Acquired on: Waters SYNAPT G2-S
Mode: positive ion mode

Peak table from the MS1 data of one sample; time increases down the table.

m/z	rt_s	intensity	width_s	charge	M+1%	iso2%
236.168	613	3.3e2	48	-	-	-
291.141	613	3.2e2	50	-	-	-
402.357	613	3.2e2	18	-	-	-
870.707	613	3.1e2	14	-	-	-
747.532	615	3.8e3	4	-	-	-
473.398	615	3.1e3	5	1	26	-
511.355	615	2.5e3	6	1	28	-
521.380	615	1.3e3	23	-	-	-
466.534	615	7.4e2	6	-	-	-
822.755	615	7.3e2	6	-	-	-
490.425	615	6.5e2	7	-	-	-
506.319	615	6.4e2	11	-	-	-
810.752	615	6.2e2	12	1	66	-
832.681	615	5.2e2	9	-	-	-
538.358	615	4.9e2	26	-	-	-
898.769	615	4.7e2	9	-	-	-
551.501	615	4.7e2	11	-	-	-
672.507	615	4.4e2	8	-	-	-
469.330	615	4.4e2	24	-	-	-
516.426	615	4.3e2	14	-	-	-
814.596	615	3.9e2	28	-	-	-
830.679	615	3.4e2	13	-	-	-
335.126	615	3.3e2	10	-	-	-
834.752	615	3.3e2	14	-	-	-
872.711	615	3.2e2	5	-	-	-
351.099	615	3.1e2	14	-	-	-
561.359	615	3.1e2	10	-	-	-
877.808	615	3.0e2	11	-	-	-
451.174	615	2.9e2	8	-	-	-
821.739	615	2.9e2	8	-	-	-
841.730	615	2.8e2	7	-	-	-
702.536	615	2.8e2	24	-	-	-
720.520	615	2.7e2	7	-	-	-
401.237	616	8.2e2	90	-	-	-
831.674	616	5.2e2	12	-	-	-
876.804	616	3.2e2	11	-	-	-
207.102	616	2.7e2	5	-	-	-
701.437	617	4.3e2	7	-	-	-
194.118	617	4.0e2	37	-	-	-
761.567	617	3.8e2	10	-	-	-
